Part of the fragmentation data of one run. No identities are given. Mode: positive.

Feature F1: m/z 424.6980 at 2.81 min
peak(84.046, 12) peak(110.072, 27) peak(120.082, 100) peak(136.075, 15) peak(175.120, 13) peak(182.059, 14) peak(191.119, 33) peak(195.080, 18) peak(212.105, 9) peak(213.084, 13) peak(213.125, 14) peak(219.107, 14) peak(255.146, 33) peak(288.075, 10) peak(341.151, 9) peak(343.167, 21) peak(343.209, 37) peak(390.168, 9)

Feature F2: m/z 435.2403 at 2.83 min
peak(101.073, 11) peak(140.070, 28) peak(159.113, 14) peak(162.053, 11) peak(168.068, 13) peak(169.097, 13) peak(175.117, 13) peak(183.148, 20) peak(185.093, 26) peak(203.103, 100) peak(211.146, 18) peak(230.042, 52) peak(231.100, 79) peak(232.095, 10) peak(244.163, 60) peak(282.187, 12) peak(325.185, 28) peak(358.201, 16)

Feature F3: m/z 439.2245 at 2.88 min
peak(110.073, 47) peak(136.075, 12) peak(143.118, 71) peak(171.112, 36) peak(199.106, 19) peak(215.138, 100) peak(216.141, 13) peak(221.103, 24) peak(227.101, 23) peak(239.113, 17) peak(267.106, 30) peak(352.196, 14) peak(354.170, 20) peak(356.147, 28) peak(357.145, 9) peak(378.137, 14) peak(396.148, 22) peak(424.146, 26)

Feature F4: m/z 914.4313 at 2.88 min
peak(229.153, 9) peak(471.193, 8) peak(565.201, 10) peak(582.230, 13) peak(599.255, 21) peak(600.259, 6) peak(635.208, 6) peak(651.246, 12) peak(652.234, 17) peak(653.235, 8) peak(668.275, 12) peak(669.261, 29) peak(670.265, 11) peak(686.285, 44) peak(687.285, 11) peak(896.415, 6) peak(897.419, 9) peak(914.433, 100)

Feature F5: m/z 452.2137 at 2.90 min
peak(86.098, 14) peak(102.057, 10) peak(120.085, 8) peak(129.104, 12) peak(136.075, 100) peak(137.081, 10) peak(145.058, 17) peak(147.114, 8) peak(173.057, 8) peak(175.074, 21) peak(175.118, 26) peak(203.065, 11) peak(223.105, 16) peak(235.142, 29) peak(243.135, 9) peak(348.118, 8) peak(373.216, 9) peak(390.248, 11)

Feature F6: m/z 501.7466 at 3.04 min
peak(159.081, 12) peak(177.054, 10) peak(181.059, 17) peak(185.125, 11) peak(186.124, 10) peak(187.143, 16) peak(199.072, 15) peak(215.118, 12) peak(215.141, 14) peak(217.080, 68) peak(229.113, 11) peak(232.137, 16) peak(243.142, 9) peak(245.076, 100) peak(246.085, 13) peak(284.187, 11) peak(286.131, 14) peak(345.224, 11)

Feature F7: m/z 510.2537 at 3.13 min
peak(129.101, 18) peak(143.120, 18) peak(157.057, 29) peak(175.073, 38) peak(203.066, 73) peak(213.122, 28) peak(215.142, 16) peak(242.075, 19) peak(258.143, 21) peak(259.102, 16) peak(260.087, 100) peak(261.100, 16) peak(276.156, 26) peak(327.164, 50) peak(345.175, 55) peak(346.180, 22) peak(373.174, 34) peak(447.219, 33)

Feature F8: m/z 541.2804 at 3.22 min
peak(101.073, 7) peak(136.075, 10) peak(143.120, 4) peak(147.114, 5) peak(173.132, 6) peak(187.144, 100) peak(188.146, 11) peak(199.114, 4) peak(213.123, 9) peak(215.138, 23) peak(257.161, 6) peak(258.146, 7) peak(275.170, 9) peak(278.113, 8) peak(310.177, 15) peak(314.171, 5) peak(388.257, 4) peak(480.178, 6)

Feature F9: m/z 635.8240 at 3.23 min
peak(120.078, 15) peak(147.111, 35) peak(186.087, 16) peak(207.063, 14) peak(213.089, 14) peak(213.117, 24) peak(215.137, 100) peak(260.194, 16) peak(261.144, 14) peak(277.118, 19) peak(310.173, 14) peak(359.196, 13) peak(360.134, 12) peak(375.151, 14) peak(376.214, 12) peak(407.226, 29) peak(421.174, 14) peak(585.365, 19)

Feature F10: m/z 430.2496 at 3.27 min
peak(86.098, 37) peak(116.071, 26) peak(129.101, 19) peak(136.076, 19) peak(147.113, 18) peak(157.130, 18) peak(169.132, 28) peak(173.130, 29) peak(183.110, 25) peak(187.145, 22) peak(189.126, 16) peak(201.121, 100) peak(215.139, 47) peak(217.134, 23) peak(226.120, 21) peak(229.120, 29) peak(229.154, 62) peak(300.148, 20)

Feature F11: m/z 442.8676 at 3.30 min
peak(84.084, 36) peak(86.098, 36) peak(129.103, 50) peak(136.075, 52) peak(157.133, 51) peak(173.128, 36) peak(183.148, 43) peak(185.130, 45) peak(197.129, 43) peak(200.139, 50) peak(203.137, 33) peak(215.137, 86) peak(227.174, 33) peak(228.132, 71) peak(243.136, 46) peak(339.205, 32) peak(357.177, 100) peak(369.126, 31)

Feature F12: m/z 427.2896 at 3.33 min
peak(86.098, 19) peak(104.108, 39) peak(110.073, 12) peak(120.082, 20) peak(125.001, 17) peak(128.070, 9) peak(129.105, 8) peak(136.075, 11) peak(141.102, 9) peak(167.082, 10) peak(169.131, 12) peak(184.073, 100) peak(185.075, 14) peak(185.168, 13) peak(187.146, 8) peak(212.102, 18) peak(215.140, 70) peak(216.139, 9)

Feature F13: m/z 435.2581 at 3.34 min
peak(86.097, 20) peak(129.102, 13) peak(147.113, 9) peak(185.164, 100) peak(186.169, 9) peak(199.107, 29) peak(204.133, 34) peak(213.158, 18) peak(215.138, 10) peak(227.102, 60) peak(228.134, 8) peak(283.140, 10) peak(301.150, 22) peak(318.177, 38) peak(329.181, 13) peak(340.185, 13) peak(414.232, 9) peak(431.260, 18)

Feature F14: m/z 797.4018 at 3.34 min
peak(169.097, 9) peak(186.122, 11) peak(215.136, 29) peak(268.165, 26) peak(316.113, 11) peak(397.206, 21) peak(426.226, 9) peak(466.198, 17) peak(482.299, 13) peak(484.206, 16) peak(555.276, 16) peak(556.282, 8) peak(565.208, 7) peak(565.269, 8) peak(583.164, 9) peak(583.271, 100) peak(584.271, 41) peak(797.397, 18)

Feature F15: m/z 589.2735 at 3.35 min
peak(86.098, 5) peak(116.071, 10) peak(157.132, 100) peak(158.132, 6) peak(163.042, 8) peak(185.128, 89) peak(186.128, 11) peak(199.104, 7) peak(201.097, 5) peak(201.125, 15) peak(215.135, 5) peak(228.100, 6) peak(229.116, 12) peak(229.154, 9) peak(279.153, 5) peak(284.196, 16) peak(310.174, 10) peak(587.138, 6)

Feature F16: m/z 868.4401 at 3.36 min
peak(169.097, 10) peak(215.138, 22) peak(268.163, 29) peak(314.208, 7) peak(339.199, 8) peak(387.153, 14) peak(441.199, 6) peak(468.242, 8) peak(482.294, 22) peak(483.297, 6) peak(525.261, 7) peak(555.236, 15) peak(626.312, 15) peak(636.299, 6) peak(654.310, 100) peak(655.310, 36) peak(656.311, 6) peak(868.443, 31)

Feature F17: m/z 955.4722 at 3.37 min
peak(169.098, 5) peak(186.125, 5) peak(215.141, 19) peak(268.165, 17) peak(474.181, 25) peak(475.188, 5) peak(482.299, 38) peak(483.303, 10) peak(571.237, 5) peak(583.274, 6) peak(642.265, 12) peak(643.282, 5) peak(713.352, 7) peak(723.319, 8) peak(741.340, 100) peak(742.339, 26) peak(743.356, 5) peak(955.474, 35)

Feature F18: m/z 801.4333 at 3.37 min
peak(203.102, 100) peak(243.131, 26) peak(286.174, 28) peak(326.169, 23) peak(344.178, 28) peak(357.213, 32) peak(397.208, 49) peak(415.214, 88) peak(416.220, 23) peak(468.244, 35) peak(486.260, 49) peak(500.312, 36) peak(501.318, 22) peak(528.299, 69) peak(529.303, 21) peak(581.334, 23) peak(599.336, 97) peak(600.344, 26)

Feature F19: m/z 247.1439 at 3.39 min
peak(84.084, 20) peak(110.072, 28) peak(110.096, 13) peak(112.114, 84) peak(113.072, 16) peak(117.034, 29) peak(119.049, 55) peak(120.056, 55) peak(121.058, 17) peak(129.140, 14) peak(133.027, 19) peak(145.026, 37) peak(146.036, 96) peak(147.044, 16) peak(155.119, 100) peak(156.120, 12) peak(225.087, 12) peak(237.092, 19)

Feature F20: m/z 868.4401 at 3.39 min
peak(173.097, 7) peak(186.127, 11) peak(213.120, 11) peak(215.139, 33) peak(229.158, 10) peak(268.164, 37) peak(314.206, 15) peak(352.098, 10) peak(387.156, 9) peak(388.151, 8) peak(482.297, 29) peak(555.242, 18) peak(636.297, 13) peak(654.307, 100) peak(655.306, 40) peak(656.310, 13) peak(866.454, 8) peak(868.443, 28)

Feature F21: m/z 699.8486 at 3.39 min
peak(129.103, 14) peak(130.105, 3) peak(136.074, 6) peak(159.117, 3) peak(175.109, 3) peak(187.102, 5) peak(203.102, 3) peak(208.068, 4) peak(213.121, 4) peak(214.124, 3) peak(228.124, 3) peak(229.154, 100) peak(230.156, 10) peak(244.107, 4) peak(268.079, 4) peak(357.246, 3) peak(431.182, 4) peak(699.848, 11)

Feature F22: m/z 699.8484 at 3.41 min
peak(129.101, 19) peak(155.080, 4) peak(201.119, 5) peak(208.061, 6) peak(213.123, 6) peak(229.155, 100) peak(230.156, 15) peak(252.132, 8) peak(272.163, 5) peak(351.201, 7) peak(357.249, 9) peak(359.204, 5) peak(362.178, 6) peak(428.244, 4) peak(431.172, 6) peak(438.239, 5) peak(488.238, 5) peak(699.850, 21)

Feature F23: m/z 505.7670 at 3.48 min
peak(129.101, 16) peak(136.077, 12) peak(183.145, 6) peak(187.111, 6) peak(197.126, 6) peak(207.079, 5) peak(215.136, 9) peak(224.113, 10) peak(229.154, 100) peak(230.156, 13) peak(235.082, 10) peak(252.111, 18) peak(253.120, 6) peak(254.148, 7) peak(328.180, 4) peak(367.130, 5) peak(437.139, 8) peak(505.762, 9)

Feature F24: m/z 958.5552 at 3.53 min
peak(86.099, 5) peak(146.060, 3) peak(189.118, 5) peak(190.046, 4) peak(204.091, 4) peak(206.042, 4) peak(213.127, 4) peak(233.153, 6) peak(300.161, 5) peak(328.205, 4) peak(366.130, 4) peak(413.235, 4) peak(439.180, 3) peak(447.253, 5) peak(632.390, 5) peak(695.358, 4) peak(766.442, 4) peak(958.555, 100)

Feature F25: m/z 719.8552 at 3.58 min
peak(160.043, 18) peak(175.118, 16) peak(186.087, 13) peak(201.122, 19) peak(208.059, 14) peak(213.123, 18) peak(303.130, 17) peak(315.165, 11) peak(316.087, 14) peak(352.096, 14) peak(361.183, 18) peak(368.164, 12) peak(499.245, 12) peak(559.151, 12) peak(628.343, 100) peak(629.342, 26) peak(648.302, 23) peak(719.850, 39)

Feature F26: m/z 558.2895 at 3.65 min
peak(104.053, 10) peak(127.088, 16) peak(160.076, 12) peak(162.055, 94) peak(190.050, 100) peak(191.051, 11) peak(205.098, 16) peak(208.059, 92) peak(209.059, 9) peak(229.156, 12) peak(233.099, 10) peak(240.098, 8) peak(244.090, 9) peak(272.171, 11) peak(334.092, 18) peak(357.178, 12) peak(413.738, 12) peak(428.214, 9)

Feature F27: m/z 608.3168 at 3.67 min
peak(101.071, 58) peak(120.082, 26) peak(215.139, 22) peak(231.111, 53) peak(244.165, 100) peak(249.122, 97) peak(259.107, 76) peak(263.135, 23) peak(276.132, 52) peak(277.117, 26) peak(294.149, 18) peak(355.195, 19) peak(387.167, 66) peak(405.180, 34) peak(502.252, 35) peak(503.254, 19) peak(568.295, 33) peak(601.322, 19)

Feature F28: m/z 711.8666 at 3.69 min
peak(183.146, 2) peak(185.165, 17) peak(203.124, 2) peak(207.066, 2) peak(208.061, 3) peak(213.159, 13) peak(214.120, 2) peak(214.165, 2) peak(215.142, 3) peak(229.153, 100) peak(230.158, 8) peak(231.164, 2) peak(328.182, 4) peak(334.089, 3) peak(352.104, 3) peak(357.139, 2) peak(710.332, 2) peak(711.871, 3)

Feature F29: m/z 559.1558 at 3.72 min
peak(110.073, 8) peak(120.082, 6) peak(136.075, 5) peak(162.055, 100) peak(163.057, 12) peak(171.113, 4) peak(173.094, 3) peak(173.127, 4) peak(187.110, 6) peak(190.048, 30) peak(191.057, 4) peak(199.175, 4) peak(208.063, 18) peak(211.147, 4) peak(229.155, 3) peak(284.139, 4) peak(297.158, 4) peak(308.171, 5)

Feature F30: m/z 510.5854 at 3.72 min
peak(102.056, 27) peak(110.070, 20) peak(116.073, 18) peak(120.083, 38) peak(136.075, 100) peak(147.042, 18) peak(147.115, 18) peak(163.039, 21) peak(175.118, 38) peak(187.107, 17) peak(201.082, 29) peak(215.139, 25) peak(233.158, 17) peak(269.129, 25) peak(337.199, 17) peak(380.160, 22) peak(417.245, 25) peak(488.270, 23)

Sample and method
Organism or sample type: Mus musculus
Acquired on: maXis
Health: healthy
Extract: methanol-water (7:3)
Treatment: gavage of Tyrosocholic acid
Material: caecum
Method: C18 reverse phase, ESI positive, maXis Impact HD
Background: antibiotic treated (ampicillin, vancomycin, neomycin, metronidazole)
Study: Antibiotic Mice All Tissue
Repository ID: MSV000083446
